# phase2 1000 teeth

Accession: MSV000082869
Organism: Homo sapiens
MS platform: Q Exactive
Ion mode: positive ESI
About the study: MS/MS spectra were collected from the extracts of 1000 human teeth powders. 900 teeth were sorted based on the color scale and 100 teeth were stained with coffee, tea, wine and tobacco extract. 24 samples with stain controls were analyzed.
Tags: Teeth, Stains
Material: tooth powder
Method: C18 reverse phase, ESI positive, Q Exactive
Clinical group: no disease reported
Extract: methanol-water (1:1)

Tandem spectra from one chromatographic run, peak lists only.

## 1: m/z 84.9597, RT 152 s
ions <- data.frame(x = c(84.9597, 85.0762, 85.0396, 85.0478, 85.0285, 85.0648),
  h = c(100, 19, 17, 11, 6, 3))

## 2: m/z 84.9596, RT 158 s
ions <- data.frame(x = c(84.9597, 85.0760, 85.0398, 85.0475, 85.0647, 85.0288, 85.0840),
  h = c(100, 16, 14, 5, 4, 3, 3))

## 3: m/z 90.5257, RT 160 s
ions <- data.frame(x = c(79.0180, 88.0231, 76.5152, 88.3489),
  h = c(100, 49, 23, 4))

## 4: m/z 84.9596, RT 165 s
ions <- data.frame(x = c(84.9597, 85.0761, 85.0394, 85.0282, 85.0475, 85.0648),
  h = c(100, 20, 19, 4, 4, 3))

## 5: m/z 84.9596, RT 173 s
ions <- data.frame(x = c(84.9597, 85.0395, 85.0761, 85.0286, 85.0476, 84.9116, 85.0650),
  h = c(100, 25, 20, 7, 7, 4, 3))

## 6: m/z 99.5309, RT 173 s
ions <- data.frame(x = c(82.0650, 79.0180, 83.0855, 82.0290, 88.0232, 83.0126),
  h = c(100, 91, 79, 37, 33, 27))

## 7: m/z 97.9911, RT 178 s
ions <- data.frame(x = c(87.0041, 90.9477, 81.0699),
  h = c(100, 25, 24))

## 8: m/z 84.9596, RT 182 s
ions <- data.frame(x = c(84.9597, 85.0396, 85.0760, 85.0476, 85.0841, 85.0284),
  h = c(100, 21, 17, 4, 4, 3))

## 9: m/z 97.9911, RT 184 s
ions <- data.frame(x = c(87.0039, 90.9474, 96.0092, 86.9994, 85.8631),
  h = c(100, 19, 14, 13, 11))

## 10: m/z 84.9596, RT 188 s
ions <- data.frame(x = c(84.9597, 85.0396, 85.0760, 85.0285, 85.0475, 85.0352),
  h = c(100, 23, 22, 4, 4, 3))

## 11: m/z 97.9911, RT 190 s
ions <- data.frame(x = c(87.0042, 90.9477),
  h = c(100, 33))

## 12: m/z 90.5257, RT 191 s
ions <- data.frame(x = c(79.0180, 88.0232),
  h = c(100, 33))

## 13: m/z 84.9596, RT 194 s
ions <- data.frame(x = c(84.9598, 85.0758, 85.0396, 85.0476, 85.0286),
  h = c(100, 20, 19, 5, 3))

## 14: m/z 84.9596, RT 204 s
ions <- data.frame(x = c(84.9597, 85.0396, 85.0760, 85.0477, 85.0843, 85.0283, 85.0651),
  h = c(100, 16, 14, 6, 4, 4, 3))

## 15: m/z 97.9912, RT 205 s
ions <- data.frame(x = c(87.0041, 77.9990, 90.9476, 81.0693),
  h = c(100, 18, 18, 14))

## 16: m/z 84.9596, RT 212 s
ions <- data.frame(x = c(84.9597, 85.0760, 85.0397, 85.0284),
  h = c(100, 34, 23, 4))

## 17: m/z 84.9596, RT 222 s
ions <- data.frame(x = c(84.9597, 85.0761, 85.0394, 85.0475, 85.0649),
  h = c(100, 38, 35, 8, 5))

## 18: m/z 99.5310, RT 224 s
ions <- data.frame(x = c(82.0651, 83.0855, 82.0289),
  h = c(100, 37, 30))

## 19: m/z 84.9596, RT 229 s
ions <- data.frame(x = c(84.9598, 85.0762, 85.0397, 85.0475, 84.9112, 85.0283),
  h = c(100, 44, 37, 7, 6, 5))

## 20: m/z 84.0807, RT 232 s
ions <- data.frame(x = c(84.0445, 84.0808),
  h = c(100, 37))

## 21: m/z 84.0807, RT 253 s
ions <- data.frame(x = c(84.0444, 84.0808, 84.0557),
  h = c(100, 52, 13))

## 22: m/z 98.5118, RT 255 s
ions <- data.frame(x = c(87.0040, 90.9476, 81.0449, 94.0514, 76.9395),
  h = c(100, 15, 7, 3, 3))

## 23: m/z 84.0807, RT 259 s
ions <- data.frame(x = c(84.0444, 84.0809, 84.0557),
  h = c(100, 50, 13))

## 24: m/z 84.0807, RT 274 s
ions <- data.frame(x = c(84.0444, 84.0808, 84.0558),
  h = c(100, 54, 13))

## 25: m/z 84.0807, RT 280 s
ions <- data.frame(x = c(84.0808, 79.6664),
  h = c(100, 5))

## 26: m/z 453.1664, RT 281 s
ions <- data.frame(x = c(453.1642, 344.1359, 359.1964, 120.9591),
  h = c(100, 18, 6, 5))

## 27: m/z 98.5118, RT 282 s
ions <- data.frame(x = c(87.0040, 81.0449, 90.9477, 96.0095),
  h = c(100, 11, 10, 8))

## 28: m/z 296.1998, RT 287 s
ions <- data.frame(x = c(296.2002, 185.0833, 184.0754, 159.0676, 168.0806),
  h = c(100, 48, 15, 1, 1))

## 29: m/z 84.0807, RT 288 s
ions <- data.frame(x = c(84.0445, 84.0808, 84.0556),
  h = c(100, 63, 14))

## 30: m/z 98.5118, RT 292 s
ions <- data.frame(x = c(87.0041, 81.0448, 81.0699),
  h = c(100, 17, 15))

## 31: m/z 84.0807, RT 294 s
ions <- data.frame(x = c(84.0808, 77.7286),
  h = c(100, 5))

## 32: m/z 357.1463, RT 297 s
ions <- data.frame(x = c(357.1469, 90.9766, 220.9346, 288.9211),
  h = c(100, 17, 15, 6))

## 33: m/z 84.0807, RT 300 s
ions <- data.frame(x = c(84.0808, 79.7448),
  h = c(100, 6))

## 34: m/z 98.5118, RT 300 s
ions <- data.frame(x = c(87.0038, 81.0450, 90.9477, 81.0579, 83.0370),
  h = c(100, 22, 21, 13, 12))

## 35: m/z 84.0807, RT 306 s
ions <- data.frame(x = c(84.0444, 84.0808, 84.0556),
  h = c(100, 57, 16))

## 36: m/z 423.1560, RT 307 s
ions <- data.frame(x = c(423.1569, 82.9449, 90.9766, 218.9202, 158.9639, 226.9519, 322.1550, 327.1227, 287.1588, 80.9479, 349.1367, 89.0594, 141.8125, 115.8698, 75.8939),
  h = c(100, 65, 59, 37, 25, 21, 8, 7, 7, 7, 7, 6, 6, 5, 5))

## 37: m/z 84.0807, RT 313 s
ions <- data.frame(x = c(84.0808, 81.0986),
  h = c(100, 6))

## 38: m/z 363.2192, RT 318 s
ions <- data.frame(x = c(90.9766, 105.0004, 158.9640, 85.1012, 226.9512, 177.0214, 241.2163, 195.0321, 99.1167, 80.9480, 169.1951, 113.1324, 123.0108),
  h = c(100, 63, 55, 20, 19, 19, 4, 3, 2, 2, 2, 1, 1))

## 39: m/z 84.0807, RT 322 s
ions <- data.frame(x = c(84.0444, 84.0807, 84.0558),
  h = c(100, 54, 19))

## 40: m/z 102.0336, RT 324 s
ions <- data.frame(x = c(79.0179, 84.0444, 88.0231, 85.0283),
  h = c(100, 69, 42, 20))

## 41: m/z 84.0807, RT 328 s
ions <- data.frame(x = c(84.0444, 84.0808),
  h = c(100, 44))

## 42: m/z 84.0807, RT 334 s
ions <- data.frame(x = c(84.0445, 84.0808),
  h = c(100, 29))

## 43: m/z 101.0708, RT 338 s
ions <- data.frame(x = c(101.0709, 101.0345, 101.0789, 101.0164),
  h = c(100, 38, 25, 7))

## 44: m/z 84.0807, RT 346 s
ions <- data.frame(x = c(84.0807, 81.6756),
  h = c(100, 6))

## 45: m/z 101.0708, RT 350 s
ions <- data.frame(x = c(101.0709, 84.0445),
  h = c(100, 6))

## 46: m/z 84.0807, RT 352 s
ions <- data.frame(x = c(84.0809, 76.2492),
  h = c(100, 6))

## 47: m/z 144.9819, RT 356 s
ions <- data.frame(x = c(121.9660, 100.1119, 103.9555, 144.9819, 81.0145, 90.0198, 100.0755, 86.0601),
  h = c(100, 22, 11, 9, 4, 4, 3, 2))

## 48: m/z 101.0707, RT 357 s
ions <- data.frame(x = c(101.0709, 83.3926),
  h = c(100, 4))

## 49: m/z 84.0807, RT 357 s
ions <- data.frame(x = c(84.0808, 80.9151),
  h = c(100, 5))

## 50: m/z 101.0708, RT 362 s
ions <- data.frame(x = c(101.0709, 97.0125),
  h = c(100, 6))

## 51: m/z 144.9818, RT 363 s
ions <- data.frame(x = c(121.9660, 100.1119, 103.9554, 144.9821, 100.0755, 81.0143),
  h = c(100, 18, 12, 8, 2, 2))

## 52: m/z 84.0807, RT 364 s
ions <- data.frame(x = c(84.0444, 84.0808, 84.0556),
  h = c(100, 33, 13))

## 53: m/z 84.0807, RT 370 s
ions <- data.frame(x = c(84.0445, 84.0809, 84.0556),
  h = c(100, 42, 19))

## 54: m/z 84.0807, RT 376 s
ions <- data.frame(x = c(84.0444, 84.0807, 84.0555),
  h = c(100, 32, 20))

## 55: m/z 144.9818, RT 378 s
ions <- data.frame(x = c(121.9661, 100.1120, 103.9554, 144.9821, 100.0754),
  h = c(100, 15, 12, 8, 1))

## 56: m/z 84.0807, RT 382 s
ions <- data.frame(x = c(84.0808, 76.6031),
  h = c(100, 5))

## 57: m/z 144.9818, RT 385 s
ions <- data.frame(x = c(121.9660, 100.1119, 103.9555, 144.9821, 100.0757),
  h = c(100, 18, 12, 8, 1))

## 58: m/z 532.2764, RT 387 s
ions <- data.frame(x = c(119.0854, 120.0887, 133.0646, 134.0680, 375.1717, 91.0541, 111.0440, 431.2340, 83.0492, 264.1306, 81.0336, 135.0805, 319.1088, 263.1266, 487.2968),
  h = c(100, 37, 14, 5, 3, 3, 2, 2, 1, 1, 1, 1, 1, 1, 1))

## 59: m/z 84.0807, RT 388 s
ions <- data.frame(x = c(84.0444, 84.0809, 84.0556, 84.0638),
  h = c(100, 68, 27, 14))

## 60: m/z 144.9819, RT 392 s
ions <- data.frame(x = c(121.9660, 100.1119, 103.9555, 144.9820),
  h = c(100, 13, 12, 8))

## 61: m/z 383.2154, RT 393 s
ions <- data.frame(x = c(172.1154, 116.0528, 383.2160, 120.9869, 128.1068, 90.9773),
  h = c(100, 67, 17, 4, 3, 2))

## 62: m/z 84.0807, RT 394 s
ions <- data.frame(x = c(84.0809, 77.9873),
  h = c(100, 6))

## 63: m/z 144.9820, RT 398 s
ions <- data.frame(x = c(121.9661, 103.9555, 100.1120, 144.9821),
  h = c(100, 12, 11, 8))
